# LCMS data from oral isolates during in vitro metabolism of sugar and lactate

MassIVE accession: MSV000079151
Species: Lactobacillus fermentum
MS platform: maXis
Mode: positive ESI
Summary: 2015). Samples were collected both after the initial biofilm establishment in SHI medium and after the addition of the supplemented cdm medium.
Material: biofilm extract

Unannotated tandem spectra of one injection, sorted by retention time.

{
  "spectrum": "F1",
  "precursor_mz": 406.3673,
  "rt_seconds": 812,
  "MZ": [120.0902,135.0017,135.0774,136.0042,169.1000,184.0746,265.2725,269.2156,270.9753,277.0699,345.7837,349.1781,363.3351,364.3259,390.2213,398.8427,404.3344,406.3653],
  "h": [79,173,77,79,90,151,76,79,156,62,65,64,67,70,76,70,71,999]
}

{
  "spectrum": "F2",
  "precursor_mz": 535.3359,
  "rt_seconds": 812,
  "MZ": [215.7931,226.9487,239.2358,254.2519,254.2869,265.9648,282.2785,300.2902,310.3077,493.3398,519.5967,532.4825,532.6749,533.3756,533.8331],
  "h": [41,41,54,47,44,47,999,598,54,41,56,95,50,121,46]
}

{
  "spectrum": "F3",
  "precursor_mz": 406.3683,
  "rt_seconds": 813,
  "MZ": [135.0033,167.9941,184.0742,196.2094,202.9909,215.1796,231.2147,258.9190,271.9820,307.1382,322.2545,337.1161,345.3057,363.3503,391.3111,404.2824,404.3156,406.3628],
  "h": [84,77,256,64,71,74,68,68,70,67,64,74,77,74,64,64,122,999]
}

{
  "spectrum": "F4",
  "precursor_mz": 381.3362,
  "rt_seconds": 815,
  "MZ": [107.9662,177.0431,213.1672,224.1401,244.8400,293.2127,314.0302,314.9973,319.1861,353.2026,367.3448,376.8189,378.6639,379.1443,379.1985,379.2897,379.4311,381.3319],
  "h": [118,90,51,71,41,48,58,43,47,80,47,49,34,61,47,54,52,999]
}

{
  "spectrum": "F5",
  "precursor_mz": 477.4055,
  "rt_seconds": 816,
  "MZ": [117.0521,135.0036,168.0032,172.1129,207.1377,256.2623,270.2881,270.9785,282.2752,340.3801,437.2534,437.3450,439.2449,462.4249,475.1099,475.3244,475.3994,477.3998],
  "h": [149,298,182,123,119,340,138,238,117,125,136,208,130,119,112,357,199,999]
}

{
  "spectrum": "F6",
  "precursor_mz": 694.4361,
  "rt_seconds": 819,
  "MZ": [150.1275,270.9800,275.1884,335.1971,342.1042,375.2097,396.1535,424.1388,425.1432,426.1409,512.4227,560.4944,691.4473,691.5735,692.4549,692.5039,692.6177,694.4302],
  "h": [212,66,66,70,73,65,129,999,161,142,75,90,75,63,76,107,66,506]
}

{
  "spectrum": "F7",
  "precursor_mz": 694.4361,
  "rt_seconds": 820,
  "MZ": [150.1262,171.0882,226.9533,332.1439,396.1458,397.1435,398.1566,424.1397,425.1400,426.1332,427.1357,441.3032,487.2915,690.6059,691.5610,691.5984,692.4525,694.4269],
  "h": [202,99,128,101,144,108,153,999,310,170,111,149,115,97,97,92,166,638]
}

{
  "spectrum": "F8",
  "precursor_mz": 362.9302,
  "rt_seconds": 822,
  "MZ": [102.0908,150.1228,156.9434,158.9638,187.1942,226.9538,228.2286,242.8511,283.7686,284.2962,287.0905,302.1642,312.2658,330.2781,331.1359,361.1423,361.2331,361.3315],
  "h": [79,107,105,415,174,284,145,138,100,999,110,131,98,119,105,105,72,83]
}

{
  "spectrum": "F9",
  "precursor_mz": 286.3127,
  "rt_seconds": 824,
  "MZ": [216.9244,217.0994,248.2056,284.2653,284.2957,284.3424,286.3112],
  "h": [137,110,74,78,82,89,999]
}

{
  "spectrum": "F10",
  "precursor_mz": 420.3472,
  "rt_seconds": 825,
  "MZ": [127.1483,149.0236,152.0311,157.1006,175.1444,189.1326,216.9222,218.9211,225.9794,227.0697,275.1654,350.2989,352.2012,365.2501,403.2872,417.4211,418.3358,420.3436],
  "h": [135,999,106,132,116,156,151,158,97,116,99,106,130,99,102,111,149,139]
}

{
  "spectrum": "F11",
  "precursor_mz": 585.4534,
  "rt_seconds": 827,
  "MZ": [150.1295,173.0752,266.9644,333.1641,334.1654,372.3013,408.7531,416.2347,487.3692,520.5016,531.4319,542.4348,543.4487,582.5079,582.5967,583.4297,583.4905,585.4482],
  "h": [71,28,26,36,26,23,26,25,23,23,23,30,30,41,33,104,130,999]
}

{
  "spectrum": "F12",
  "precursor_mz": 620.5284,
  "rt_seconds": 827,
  "MZ": [150.1278,187.9548,320.1436,331.9541,339.2496,373.9633,415.9734,477.9834,517.3871,540.0024,540.9939,558.0224,617.4013,617.4626,618.4235,618.4621,618.5914,620.5234],
  "h": [595,206,248,239,242,226,261,550,242,702,220,231,206,237,418,482,374,999]
}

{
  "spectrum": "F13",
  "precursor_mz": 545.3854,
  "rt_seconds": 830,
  "MZ": [119.0870,135.0049,150.1288,170.1058,173.0777,221.1263,227.0637,255.1671,270.9804,358.3078,485.4860,502.4945,506.3323,516.3453,543.3628,543.4046,543.5630,545.3795],
  "h": [53,91,85,55,51,55,53,49,51,52,62,54,65,52,60,73,102,999]
}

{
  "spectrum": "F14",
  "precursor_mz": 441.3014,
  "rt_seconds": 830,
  "MZ": [109.1066,117.0521,129.9870,158.9620,172.1234,188.0394,230.2459,231.2516,242.2871,243.1738,315.0186,328.3281,338.3267,401.0083,438.1154,439.3763,439.4995,441.3022],
  "h": [134,81,83,114,69,66,171,120,63,69,77,77,74,100,67,999,78,259]
}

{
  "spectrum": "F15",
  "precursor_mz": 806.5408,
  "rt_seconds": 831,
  "MZ": [150.1264,151.1322,184.0764,217.1036,218.9182,293.1992,342.2369,365.1375,430.9261,514.8044,545.4005,602.4332,674.5918,738.5468,739.5464,740.5598,803.6216,804.6282],
  "h": [246,82,111,138,90,82,68,79,82,71,74,79,74,999,401,111,83,143]
}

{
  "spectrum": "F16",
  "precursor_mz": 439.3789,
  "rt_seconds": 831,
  "MZ": [132.1056,133.0842,135.0035,173.0776,214.1737,216.9203,230.2473,238.1659,259.2812,270.9656,282.2782,325.2878,352.3540,399.3598,424.3780,437.2368,437.3519,439.3755],
  "h": [62,43,49,43,36,37,119,32,43,36,40,32,84,33,34,138,70,999]
}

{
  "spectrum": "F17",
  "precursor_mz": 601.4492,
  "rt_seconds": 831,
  "MZ": [132.0782,135.0128,150.1318,156.9509,173.0783,251.1108,293.1079,471.1229,501.3669,541.3548,545.3779,546.3820,547.3951,559.4842,599.4700,599.5239,599.5560,601.4406],
  "h": [45,54,97,51,92,51,44,48,46,46,527,253,53,43,103,81,61,999]
}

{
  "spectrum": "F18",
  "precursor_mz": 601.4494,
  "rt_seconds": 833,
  "MZ": [122.1006,135.0022,150.1272,173.0817,192.1797,260.9436,272.2051,291.1611,314.3333,543.1478,545.3802,546.3873,547.3848,598.4622,598.5375,599.4199,599.4787,601.4436],
  "h": [45,43,79,81,43,51,47,42,42,43,841,255,72,47,54,92,164,999]
}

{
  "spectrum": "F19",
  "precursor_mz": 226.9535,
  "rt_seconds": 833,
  "MZ": [120.0792,123.1165,132.9693,142.1601,158.9586,167.1800,184.2070,184.9896,197.1052,211.1061,225.1332],
  "h": [376,572,606,461,905,478,999,470,410,461,478]
}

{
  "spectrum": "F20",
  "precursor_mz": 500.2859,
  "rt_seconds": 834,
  "MZ": [158.9627,226.9520,227.9556,310.3088,311.3131,332.2957,362.9371,459.3298,460.3250,461.3396,462.3427,463.3619,469.0172,497.5721,498.3873,498.5045,498.5806,500.2806],
  "h": [66,175,122,157,53,44,64,110,48,106,66,44,43,196,44,55,52,999]
}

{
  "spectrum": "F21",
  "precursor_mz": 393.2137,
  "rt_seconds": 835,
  "MZ": [119.0695,135.0058,150.0303,158.9633,170.9737,173.1352,245.1140,255.9527,283.7651,323.2665,327.2289,354.9724,376.2202,377.1898,391.1975,391.3310,391.3782,393.2097],
  "h": [122,131,105,107,118,116,151,87,91,122,73,116,131,93,145,87,109,999]
}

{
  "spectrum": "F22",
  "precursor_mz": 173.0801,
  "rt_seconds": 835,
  "MZ": [144.0888,158.0949,159.0924,160.1006,160.9731,173.0785],
  "h": [39,29,42,25,36,999]
}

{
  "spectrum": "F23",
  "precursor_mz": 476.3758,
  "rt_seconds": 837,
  "MZ": [135.0027,135.0221,160.1132,187.1453,210.1244,243.9534,251.1867,270.9760,309.7705,310.3108,311.3160,327.1787,393.3022,433.3338,449.3756,473.3471,474.4153,474.4619],
  "h": [179,81,90,96,78,90,80,77,112,999,279,84,100,81,83,134,130,337]
}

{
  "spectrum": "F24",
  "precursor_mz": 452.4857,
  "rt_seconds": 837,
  "MZ": [135.0036,147.1146,226.9587,228.2302,239.0881,240.2036,269.2258,270.2750,284.2953,298.3090,327.3803,339.2360,339.2758,385.1864,408.4150,449.3604,450.4047,452.4822],
  "h": [77,61,56,137,60,91,59,59,48,57,65,50,60,50,75,120,73,999]
}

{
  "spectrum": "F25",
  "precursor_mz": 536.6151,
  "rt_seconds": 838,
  "MZ": [179.9894,219.0772,240.2591,256.2817,265.9637,351.1971,446.3432,493.3533,494.4328,497.3724,520.5195,533.3630,533.4395,533.4942,534.3217,534.4114,534.4996,536.6129],
  "h": [126,148,139,137,123,128,132,141,128,123,123,148,137,152,163,265,500,999]
}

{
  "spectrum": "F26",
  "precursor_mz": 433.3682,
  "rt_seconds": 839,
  "MZ": [119.0849,135.0962,150.1255,158.9681,167.9944,172.1104,211.9836,217.0934,226.9529,230.9579,267.1888,282.1051,373.3503,393.3142,416.1982,430.3390,431.2857,433.3655],
  "h": [98,116,148,125,110,105,128,105,363,141,128,132,114,98,100,166,114,999]
}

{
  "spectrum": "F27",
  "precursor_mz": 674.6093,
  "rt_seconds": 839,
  "MZ": [91.0532,136.1136,150.1278,251.1773,260.1517,302.1852,343.1765,441.1742,570.4449,574.8884,588.5498,631.5529,634.4721,636.5291,670.9650,671.5078,671.5711,672.6434],
  "h": [134,128,999,128,248,122,130,122,119,115,128,117,177,122,137,164,320,359]
}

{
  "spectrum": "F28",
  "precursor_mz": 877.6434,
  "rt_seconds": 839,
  "MZ": [134.0987,150.1285,151.1294,152.1317,164.1347,173.0725,217.1063,226.9563,264.2594,270.9823,341.3025,468.9531,486.3372,528.3944,601.4813,822.6304,873.6855,877.6383],
  "h": [129,426,188,156,154,129,263,270,134,164,139,129,129,131,263,154,221,999]
}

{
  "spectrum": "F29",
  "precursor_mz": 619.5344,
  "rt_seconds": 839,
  "MZ": [135.1077,150.1261,227.2017,287.9524,321.2483,331.9503,333.9451,362.2440,393.9752,456.0038,475.9860,477.9892,540.0076,558.0148,616.5704,617.4581,617.5128,617.5679],
  "h": [351,721,346,437,327,428,360,327,999,437,658,538,682,341,596,610,999,927]
}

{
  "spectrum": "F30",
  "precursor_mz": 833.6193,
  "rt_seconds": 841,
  "MZ": [136.0091,146.9796,150.1265,172.1175,173.0752,217.1034,218.1043,257.1325,265.1790,273.1851,391.2488,711.7932,771.6677,794.4571,796.4759,830.6094,831.6398,831.7083],
  "h": [483,477,999,676,638,741,387,451,393,445,387,586,425,696,419,406,734,470]
}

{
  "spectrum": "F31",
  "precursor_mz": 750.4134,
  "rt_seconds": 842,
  "MZ": [150.1270,173.0820,174.0820,217.1064,394.0803,693.3566,695.3707,709.3792,710.3816,711.3841,712.3840,713.3917,713.7945,747.5102,748.5161,748.5618,748.6764,750.4033],
  "h": [309,90,70,128,74,94,76,999,491,857,236,87,69,92,114,164,82,107]
}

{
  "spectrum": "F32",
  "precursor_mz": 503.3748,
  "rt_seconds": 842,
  "MZ": [167.9996,185.0684,268.2830,375.9505,437.2287,443.3338,461.3371,462.3428,463.3542,464.3616,465.3184,465.3669,500.4248,500.5196,501.3393,501.4097,501.5284,503.3702],
  "h": [238,124,157,124,159,124,643,157,421,175,124,212,212,281,150,172,212,999]
}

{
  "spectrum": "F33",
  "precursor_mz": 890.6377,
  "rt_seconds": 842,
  "MZ": [136.1149,150.1261,184.8871,206.1137,217.1056,226.9534,233.1042,251.1836,255.0718,294.9262,822.6422,823.6417,844.5945,873.6871,886.6967,887.6882,887.7594,888.6887],
  "h": [142,207,136,154,369,480,147,127,151,134,999,627,134,142,138,214,129,142]
}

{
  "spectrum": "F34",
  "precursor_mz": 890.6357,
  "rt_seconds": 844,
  "MZ": [150.1278,172.1181,173.0792,217.1063,226.9535,294.9431,317.2115,575.3749,576.5164,602.3354,766.9476,810.5736,822.6422,823.6429,824.6417,887.6940,888.5853,888.7057],
  "h": [324,131,146,173,369,127,129,142,122,135,124,151,999,533,142,289,195,335]
}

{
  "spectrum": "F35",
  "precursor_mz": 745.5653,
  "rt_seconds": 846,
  "MZ": [135.0011,150.1274,172.1153,217.1069,250.1811,461.3250,619.5233,674.6053,675.6062,676.6294,693.3493,709.3777,742.5598,742.6296,743.5884,743.6599,743.9959,745.5569],
  "h": [88,999,92,255,92,84,174,146,173,138,88,291,98,125,108,162,94,359]
}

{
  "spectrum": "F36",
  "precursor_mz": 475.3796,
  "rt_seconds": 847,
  "MZ": [135.0029,145.1011,158.1049,183.2049,226.9706,232.2055,270.9802,309.3292,337.3612,352.9184,431.3347,433.3452,460.3942,472.4913,473.3790,473.4294,473.4830,475.3759],
  "h": [67,57,53,57,55,55,145,70,59,60,55,79,61,128,72,79,123,999]
}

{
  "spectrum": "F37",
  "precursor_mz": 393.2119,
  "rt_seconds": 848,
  "MZ": [137.1347,145.0076,158.9624,159.9671,167.9891,185.0439,205.1945,216.9262,226.9466,250.1594,264.1686,286.9388,340.1854,349.1933,391.2130,391.3744,393.2073],
  "h": [75,73,67,67,91,100,62,59,129,72,49,76,79,91,76,52,999]
}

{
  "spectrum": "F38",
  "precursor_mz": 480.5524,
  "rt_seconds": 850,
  "MZ": [135.1147,167.9944,172.1130,177.0486,217.1125,228.2258,231.2484,233.0161,239.1069,240.2346,256.3066,270.3177,310.3093,395.1082,397.2909,478.3606,478.4414,480.5484],
  "h": [83,69,57,63,113,57,62,61,57,68,71,57,71,60,60,83,162,999]
}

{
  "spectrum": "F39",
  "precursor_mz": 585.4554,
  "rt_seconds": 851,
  "MZ": [116.0510,150.1273,164.1398,165.1588,247.1864,288.0391,311.9286,363.2751,384.1484,525.3886,529.3862,533.3605,543.4662,567.4307,582.4988,583.4308,583.5115,585.4515],
  "h": [81,107,84,100,98,76,127,81,90,75,122,73,79,101,96,465,113,999]
}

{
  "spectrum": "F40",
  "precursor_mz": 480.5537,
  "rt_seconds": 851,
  "MZ": [116.0595,172.1756,217.1006,240.2345,256.2962,266.2657,271.1231,331.1288,343.0621,359.3596,410.3599,426.3443,438.3820,461.3642,463.3584,475.8998,478.4391,480.5498],
  "h": [60,78,61,63,65,80,74,73,60,69,74,61,74,73,70,66,106,999]
}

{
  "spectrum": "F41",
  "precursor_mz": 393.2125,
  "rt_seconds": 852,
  "MZ": [85.9979,90.9772,135.0013,226.9512,285.1516,323.2775,350.0158,354.3594,361.6835,365.3033,391.2053,391.2329,393.2085],
  "h": [127,97,70,106,95,106,70,85,76,156,118,116,999]
}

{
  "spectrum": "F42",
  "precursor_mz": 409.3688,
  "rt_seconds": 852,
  "MZ": [132.9879,137.1324,150.1279,169.9968,178.1199,230.9094,270.9717,271.1329,272.2449,280.2229,284.2409,320.2431,356.9604,367.2076,394.9142,407.2213,407.3576,409.3648],
  "h": [85,116,125,161,89,106,129,112,97,112,140,112,80,112,144,116,121,999]
}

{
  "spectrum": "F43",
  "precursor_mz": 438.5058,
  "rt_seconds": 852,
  "MZ": [107.9621,109.0962,153.0511,167.9944,171.1196,174.1345,184.8870,219.2157,233.9070,266.2819,269.2234,270.2256,326.1500,381.2555,423.3376,436.2251,436.3957,438.5018],
  "h": [107,123,125,115,125,103,96,96,90,133,144,105,127,98,152,96,283,999]
}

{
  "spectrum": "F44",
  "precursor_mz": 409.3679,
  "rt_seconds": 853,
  "MZ": [135.0053,138.1316,173.0462,173.1273,175.1206,177.1623,204.0870,218.9268,241.0895,255.2114,270.9787,296.1370,365.9157,393.3454,395.3847,407.0886,407.3475,409.3654],
  "h": [160,83,61,59,93,70,60,61,65,59,63,64,68,89,59,61,176,999]
}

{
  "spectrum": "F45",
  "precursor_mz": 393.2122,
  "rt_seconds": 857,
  "MZ": [128.1443,135.0082,154.9033,159.9723,198.1883,226.9574,275.1753,322.2478,325.2557,391.1975,391.2329,393.2077],
  "h": [114,99,86,138,95,106,117,82,114,147,82,999]
}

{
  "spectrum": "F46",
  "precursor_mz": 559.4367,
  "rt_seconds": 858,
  "MZ": [107.0892,150.1279,218.0474,308.1753,310.3084,374.2223,420.8883,455.0678,457.3672,461.3727,475.3801,515.4382,519.4499,556.4294,556.5932,557.3871,557.4665,559.4344],
  "h": [36,122,38,38,161,49,42,39,68,38,51,39,45,48,51,45,104,999]
}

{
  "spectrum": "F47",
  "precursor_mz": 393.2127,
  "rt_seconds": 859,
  "MZ": [154.1586,158.9658,173.0803,190.0341,223.1105,226.9542,234.2571,265.9734,307.1455,312.3220,325.2305,346.7581,347.2734,349.0112,354.9815,359.2841,391.3509,393.2118],
  "h": [120,129,117,104,82,109,51,100,109,144,109,137,95,75,115,77,82,999]
}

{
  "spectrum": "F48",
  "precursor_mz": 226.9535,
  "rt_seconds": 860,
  "MZ": [97.1020,111.1218,114.0911,158.9634,181.1607,184.2051,185.1143,185.2118,212.1225,225.1414],
  "h": [569,651,662,999,732,488,720,500,709,267]
}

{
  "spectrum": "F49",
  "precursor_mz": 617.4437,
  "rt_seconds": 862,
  "MZ": [136.1136,150.1277,151.1331,217.1062,285.2654,312.3272,488.3796,528.5538,540.0092,540.0450,558.0164,560.1409,577.4406,614.4648,614.5469,614.5706,615.4758,617.4365],
  "h": [190,241,147,132,99,107,97,99,89,97,121,132,99,156,114,158,275,999]
}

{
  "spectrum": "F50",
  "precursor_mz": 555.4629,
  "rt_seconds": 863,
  "MZ": [95.0846,139.1343,173.0696,184.2054,216.9319,217.1047,226.9456,421.3328,421.9008,434.3445,507.5547,511.5079,513.4041,552.4355,553.2806,553.3929,553.4382,555.4573],
  "h": [87,98,86,94,97,114,101,90,103,95,95,84,86,101,133,146,84,999]
}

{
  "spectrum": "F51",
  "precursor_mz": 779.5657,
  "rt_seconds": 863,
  "MZ": [137.1298,150.1262,151.1290,158.9617,191.0337,217.1029,279.2238,306.2458,325.9015,342.2179,445.2542,475.3044,497.3094,522.5948,523.3188,776.7161,777.5446,779.5569],
  "h": [142,838,229,153,175,222,137,140,135,140,135,170,268,220,164,148,260,999]
}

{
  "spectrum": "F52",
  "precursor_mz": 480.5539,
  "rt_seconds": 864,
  "MZ": [120.0879,172.1178,197.9527,199.1866,216.9188,219.1033,226.9536,228.2794,242.2711,285.1477,342.8698,353.2545,439.1331,477.2632,477.4257,478.3601,478.4392,480.5487],
  "h": [63,67,103,55,57,57,42,43,45,43,46,48,76,43,65,77,95,999]
}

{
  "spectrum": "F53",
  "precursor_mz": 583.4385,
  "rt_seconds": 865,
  "MZ": [150.1268,151.1286,156.1364,173.1324,278.8847,282.2783,283.2826,292.1228,347.0244,350.3131,483.3444,498.3693,536.5767,540.2637,580.5795,580.6821,581.5295,583.4312],
  "h": [240,75,73,80,76,258,129,95,72,84,190,75,94,76,170,72,99,999]
}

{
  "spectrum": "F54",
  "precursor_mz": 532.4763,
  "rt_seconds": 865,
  "MZ": [158.9592,173.0839,175.1019,214.2143,226.9501,262.1845,263.1808,270.9771,312.2935,357.0011,380.9556,455.3430,461.4019,465.3954,491.4582,530.4648,530.7885,532.4764],
  "h": [87,85,90,93,140,120,210,100,97,88,85,90,91,85,93,258,102,999]
}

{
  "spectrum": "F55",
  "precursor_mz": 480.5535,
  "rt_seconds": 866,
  "MZ": [184.8924,197.9502,217.0992,227.1626,228.2617,255.2338,256.2970,301.2793,328.1658,342.0527,345.0517,398.2869,413.3769,435.3519,439.1189,477.4927,478.4434,480.5495],
  "h": [32,49,35,38,36,34,33,40,37,35,44,37,32,52,39,53,81,999]
}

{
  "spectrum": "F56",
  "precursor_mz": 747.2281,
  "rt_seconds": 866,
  "MZ": [116.0498,135.0030,150.1294,151.1301,172.1175,173.1170,177.0114,200.9492,216.9233,375.1442,610.9207,744.3615,744.8250,745.3603,745.3958,745.5566,745.6461,747.2283],
  "h": [264,212,999,208,238,236,262,277,184,219,173,160,310,247,193,572,165,563]
}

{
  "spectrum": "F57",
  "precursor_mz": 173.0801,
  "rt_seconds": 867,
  "MZ": [118.0663,119.9507,121.0890,132.9695,134.0940,140.0492,145.0819,146.0881,148.9816,150.9777,159.1056,173.0789],
  "h": [74,27,60,56,48,52,58,64,42,70,62,999]
}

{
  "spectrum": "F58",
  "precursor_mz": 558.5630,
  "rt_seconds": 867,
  "MZ": [135.0049,150.1255,173.1274,270.2357,273.2704,301.2862,359.0464,362.9285,394.3171,443.9581,510.4829,519.3704,555.1011,555.4306,556.4527,556.4724,556.5870,558.5577],
  "h": [177,397,163,167,146,155,143,229,141,167,141,143,155,205,189,342,160,999]
}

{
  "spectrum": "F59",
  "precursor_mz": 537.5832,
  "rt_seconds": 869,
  "MZ": [122.1072,129.9869,172.1169,232.2205,265.9585,270.9721,284.2940,285.2959,401.9610,492.5450,494.3528,495.4596,499.3781,520.5743,533.3915,534.4762,535.4806,537.5793],
  "h": [83,88,87,90,146,87,440,144,81,79,86,79,88,84,80,157,105,999]
}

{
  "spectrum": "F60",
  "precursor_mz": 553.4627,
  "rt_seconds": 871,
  "MZ": [138.1270,140.1364,213.0017,216.9251,237.1076,244.2316,260.0798,268.3056,282.9479,287.2390,455.3692,492.5601,515.4365,534.5146,550.5344,550.6230,551.6319,553.4583],
  "h": [56,56,59,69,57,57,63,63,56,59,94,88,58,70,123,257,229,999]
}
